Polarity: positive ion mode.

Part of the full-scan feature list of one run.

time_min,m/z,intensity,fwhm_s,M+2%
17.19,705.651,9.0e0,6,-
17.19,112.021,8.1e0,5,-
17.20,660.637,3.4e1,6,-
17.20,676.681,3.3e1,8,-
17.20,510.504,3.0e1,11,-
17.20,129.991,2.4e1,4,-
17.20,265.971,1.9e1,7,-
17.20,691.691,1.6e1,5,-
17.20,489.419,9.1e0,7,-
17.21,618.593,3.8e1,12,-
17.21,413.275,3.7e1,14,-
17.21,602.548,2.9e1,5,-
17.21,628.574,2.4e1,8,-
17.21,551.532,2.3e1,4,-
17.21,572.509,2.1e1,4,-
17.21,535.503,1.7e1,6,-
17.21,521.473,1.2e1,5,-
17.21,190.969,6.4e0,6,-
17.21,340.368,6.1e0,3,-
17.22,650.652,3.8e1,4,-
17.22,616.575,2.8e1,8,-
17.22,649.652,2.0e1,4,-
17.22,149.936,1.8e1,5,-
17.22,701.677,1.5e1,3,-
17.23,538.544,2.9e1,6,-
17.23,546.501,1.7e1,7,-
17.23,738.670,1.0e1,5,-
17.23,524.518,3.2e1,8,-
17.23,664.674,2.8e1,8,-
17.23,742.710,1.3e1,7,-
17.23,484.495,1.3e1,4,-
17.24,550.537,3.7e1,6,-
17.24,621.613,3.1e1,8,-
17.24,658.622,3.0e1,4,-
17.24,539.532,2.7e1,6,-
17.24,571.508,1.6e1,4,-
17.26,339.359,3.5e1,3,-
17.26,638.651,3.2e1,6,-
17.26,522.506,3.0e1,9,-
17.26,588.553,2.9e1,8,-
17.26,158.962,2.3e1,3,-
17.26,535.522,2.2e1,4,-
17.26,603.572,1.8e1,7,-
17.26,494.477,1.0e1,2,-
17.27,660.652,3.1e1,5,-
17.27,265.966,2.7e1,8,-
17.27,419.311,2.3e1,3,-
17.27,640.698,1.1e1,6,-
17.27,497.473,1.0e1,5,-
17.27,557.481,9.1e0,4,-
17.27,112.017,8.1e0,13,-
17.28,596.599,3.5e1,5,-
17.28,646.629,3.5e1,3,-
17.28,624.639,2.8e1,3,-
17.28,567.564,2.3e1,4,-
17.28,259.147,1.0e1,4,-
17.28,503.425,8.5e0,4,-
17.28,112.111,6.1e0,5,-
17.29,632.617,3.4e1,8,-
17.29,105.958,1.3e1,9,-
17.29,378.335,1.0e1,4,-
17.29,726.709,1.0e1,6,-
17.29,112.119,5.1e0,5,-
17.30,562.538,3.7e1,6,-
17.30,604.577,3.6e1,10,-
17.30,577.526,2.9e1,5,-
17.30,584.629,1.6e1,5,-
17.30,622.465,1.0e1,5,-
17.31,704.706,2.3e1,5,-
17.31,170.100,1.7e1,5,-
17.31,655.613,1.6e1,6,-
17.31,400.336,1.0e1,5,-
17.32,692.694,3.4e1,7,-
17.32,662.661,3.2e1,6,-
17.32,700.661,2.2e1,5,-
17.32,656.621,1.5e1,3,-
17.32,684.638,1.4e1,5,-
17.32,694.731,1.2e1,4,-
17.33,265.961,2.3e1,3,-
17.33,575.414,2.0e1,4,-
17.33,631.603,1.7e1,3,-
17.33,147.935,1.2e1,5,-
17.33,734.701,1.0e1,3,-
17.33,685.421,7.1e0,8,-
17.33,171.153,5.9e0,5,-
17.34,546.492,2.5e1,4,-
17.34,526.537,2.3e1,9,-
17.34,628.589,2.2e1,3,-
17.34,625.650,2.1e1,3,-
17.34,441.312,1.9e1,7,-
17.34,687.670,1.8e1,5,-
17.34,229.144,1.7e1,6,-
17.34,326.876,8.1e0,3,-
17.34,520.486,1.9e1,9,-
17.34,728.709,1.6e1,5,-
17.34,558.492,1.5e1,5,-
17.34,124.089,1.1e1,3,-
17.34,149.017,5.4e0,4,-
17.35,550.527,3.6e1,4,-
17.35,524.525,2.5e1,7,-
17.35,549.524,2.4e1,13,-
17.35,259.152,1.3e1,4,-
17.35,105.954,1.1e1,9,-
17.35,469.922,1.0e1,5,-
17.36,577.545,2.8e1,5,-
17.36,574.526,2.6e1,6,-
17.36,536.521,2.5e1,10,-
17.36,700.678,2.5e1,5,-
17.36,559.505,1.4e1,6,-
17.36,401.936,9.1e0,4,-
17.36,495.471,6.1e0,6,-
17.37,538.538,2.8e1,7,-
17.37,539.521,2.8e1,5,-
17.37,149.933,1.1e1,6,-
17.37,470.489,7.0e0,4,-
17.38,582.592,3.7e1,10,-
17.38,637.633,2.4e1,5,-
17.38,158.968,2.2e1,4,-
17.38,581.586,2.1e1,4,-
17.38,352.358,1.0e1,3,-
17.39,664.681,3.3e1,8,-
17.39,508.488,1.9e1,6,-
17.39,689.680,1.5e1,4,-
17.39,732.729,1.3e1,4,-
17.39,259.160,1.2e1,6,-
17.39,226.958,3.7e1,9,-
17.39,273.168,3.3e1,4,-
17.39,487.362,2.5e1,3,-
17.39,565.544,2.2e1,8,-
17.39,712.667,1.5e1,3,-
17.40,540.550,2.8e1,13,-
17.40,644.621,2.5e1,3,-
17.40,570.589,2.3e1,4,-
17.40,531.399,1.9e1,3,-
17.40,599.525,1.5e1,4,-
17.40,619.436,8.1e0,4,-
17.40,476.429,4.1e0,3,-
17.41,562.538,3.0e1,7,-
17.41,399.311,2.6e1,5,-
17.42,552.552,3.7e1,8,-
17.42,339.352,2.2e1,3,-
17.42,704.707,2.1e1,4,-
17.42,569.604,1.6e1,5,-
17.42,521.477,1.4e1,4,-
17.42,525.530,1.3e1,4,-
17.42,401.946,1.1e1,3,-
17.43,548.526,3.1e1,9,-
17.43,129.989,1.8e1,4,-
17.43,601.541,1.6e1,4,-
17.43,489.435,8.1e0,5,-
17.44,591.561,2.9e1,7,-
17.44,630.608,2.9e1,6,-
17.44,560.514,1.9e1,6,-
17.44,631.592,1.5e1,4,-
17.44,661.531,1.2e1,4,-
17.44,555.454,7.1e0,3,-
17.45,547.500,2.4e1,4,-
17.45,699.611,1.1e1,4,-
17.45,624.627,3.5e1,3,-
17.45,586.540,2.0e1,5,-
17.45,572.509,1.8e1,3,-
17.45,484.489,8.9e0,5,-
17.45,669.597,6.1e0,5,-
17.46,621.616,2.4e1,7,-
17.46,752.694,5.1e0,4,-
17.47,632.615,3.5e1,16,-
17.47,589.544,2.6e1,6,-
17.47,548.513,2.4e1,4,-
17.47,645.622,1.1e1,3,-
17.47,149.023,9.4e0,5,-
17.48,215.127,2.3e1,11,-
17.48,584.511,1.8e1,4,-
17.48,124.090,1.5e1,7,-
17.48,626.555,1.4e1,6,-
17.48,171.152,1.1e1,8,-
17.48,529.455,1.0e1,4,-
17.49,524.512,2.6e1,6,-
17.49,522.494,2.4e1,6,-
17.49,674.658,2.2e1,4,-
17.49,611.637,2.0e1,4,-
17.49,542.457,9.1e0,5,-
17.50,620.612,3.8e1,4,-
17.50,568.586,3.3e1,4,-
17.50,609.605,2.4e1,6,-
17.50,577.558,2.0e1,11,-
17.50,756.734,9.1e0,4,-
17.50,550.533,3.7e1,10,-
17.50,636.643,3.7e1,4,-
17.50,579.563,3.2e1,7,-
17.51,630.589,2.4e1,3,-
17.51,157.089,1.3e1,6,-
17.52,575.534,2.4e1,6,-
17.52,601.549,2.4e1,4,-
17.52,103.961,2.4e1,3,-
17.52,570.587,1.6e1,4,-
17.52,693.606,7.2e0,3,-
17.52,493.432,6.1e0,3,-
17.53,660.641,2.9e1,5,-
17.53,215.132,2.5e1,7,-
17.53,539.536,1.8e1,3,-
